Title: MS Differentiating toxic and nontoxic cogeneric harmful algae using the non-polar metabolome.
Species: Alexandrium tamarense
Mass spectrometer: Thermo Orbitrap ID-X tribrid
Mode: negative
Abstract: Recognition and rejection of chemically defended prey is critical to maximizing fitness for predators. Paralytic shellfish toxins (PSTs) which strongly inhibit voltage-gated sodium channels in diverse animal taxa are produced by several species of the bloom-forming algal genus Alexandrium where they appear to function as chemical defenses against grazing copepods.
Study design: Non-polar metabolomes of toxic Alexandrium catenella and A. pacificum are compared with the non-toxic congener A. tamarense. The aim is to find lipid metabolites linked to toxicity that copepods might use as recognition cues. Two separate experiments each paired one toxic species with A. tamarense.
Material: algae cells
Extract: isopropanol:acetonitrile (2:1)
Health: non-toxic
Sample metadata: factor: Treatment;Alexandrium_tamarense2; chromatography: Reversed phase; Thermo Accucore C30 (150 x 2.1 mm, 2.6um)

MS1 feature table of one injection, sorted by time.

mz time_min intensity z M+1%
431.184 0.91 8.6e5 - -
275.114 0.91 8.6e5 - -
379.189 0.91 8.4e5 - -
187.098 0.91 7.9e5 - -
395.184 0.91 7.8e5 - -
511.220 0.91 7.5e5 - -
303.145 0.91 7.2e5 - -
537.248 0.91 7.1e5 - -
591.257 0.91 6.6e5 - -
423.203 0.91 6.4e5 - -
495.224 0.91 6.0e5 - -
553.267 0.91 5.9e5 - -
432.196 0.91 5.2e5 - -
527.251 0.92 1.3e6 - -
201.113 0.92 1.3e6 - -
497.240 0.92 1.3e6 - -
511.256 0.92 1.2e6 - -
377.173 0.92 1.2e6 - -
255.124 0.92 1.1e6 - -
559.275 0.92 1.1e6 - -
557.260 0.92 1.0e6 - -
453.214 0.92 1.0e6 - -
569.296 0.92 9.8e5 - -
287.150 0.92 8.9e5 - -
467.229 0.92 8.8e5 - -
539.287 0.92 8.7e5 - -
599.307 0.92 8.7e5 - -
389.218 0.92 8.5e5 - -
615.302 0.92 8.2e5 - -
363.194 0.92 8.2e5 - -
569.260 0.92 8.1e5 - -
601.286 0.92 8.0e5 - -
321.147 0.92 7.9e5 - -
539.251 0.92 7.6e5 - -
173.435 0.92 7.6e5 - -
451.192 0.92 7.3e5 - -
375.202 0.92 7.2e5 - -
405.205 0.92 6.7e5 - -
319.132 0.92 6.7e5 - -
673.344 0.92 6.6e5 - -
657.349 0.92 6.6e5 - -
561.255 0.92 6.5e5 - -
547.277 0.92 6.5e5 - -
645.312 0.92 6.1e5 - -
395.171 0.92 6.1e5 - -
295.155 0.92 5.9e5 - -
309.171 0.92 5.7e5 - -
625.323 0.92 5.5e5 - -
458.212 0.92 4.8e5 - -
435.216 0.92 1.3e6 - -
367.176 0.92 1.2e6 - -
585.291 0.92 1.1e6 - -
273.171 0.92 1.1e6 - -
573.291 0.92 1.0e6 - -
391.189 0.92 1.0e6 - -
555.281 0.92 9.8e5 - -
583.276 0.92 9.7e5 - -
449.232 0.92 9.7e5 - -
387.239 0.92 8.8e5 - -
589.286 0.92 8.7e5 - -
477.227 0.92 8.6e5 - -
629.317 0.92 7.8e5 - -
491.242 0.92 7.8e5 - -
627.302 0.92 7.5e5 - -
613.323 0.92 7.4e5 - -
317.197 0.92 7.2e5 - -
489.227 0.92 7.2e5 - -
335.163 0.92 7.1e5 - -
323.150 0.92 7.1e5 - -
409.187 0.92 7.0e5 - -
631.333 0.92 6.8e5 - -
509.240 0.92 5.3e5 - -
629.354 0.92 5.3e5 - -
459.260 0.93 1.2e6 - -
571.275 0.93 1.2e6 - -
541.267 0.93 9.6e5 - -
239.129 0.93 9.1e5 - -
447.224 0.93 8.7e5 - -
345.191 0.93 8.6e5 - -
395.208 0.93 8.5e5 - -
545.298 0.93 7.5e5 - -
669.349 0.93 5.9e5 - -
699.360 0.93 5.6e5 - -
543.282 0.94 1.3e6 - -
431.229 0.94 1.3e6 - -
309.135 0.94 1.2e6 - -
515.287 0.94 1.1e6 - -
531.282 0.94 1.0e6 - -
643.333 0.94 8.1e5 - -
409.223 0.94 7.7e5 - -
489.271 0.94 7.5e5 - -
253.145 0.94 7.2e5 - -
611.307 0.94 7.1e5 - -
481.245 0.94 6.5e5 - -
603.302 0.94 6.4e5 - -
617.317 0.94 6.0e5 - -
671.365 0.94 5.9e5 - -
581.296 0.94 5.7e5 - -
449.150 0.94 5.6e5 - -
359.207 0.95 9.8e5 - -
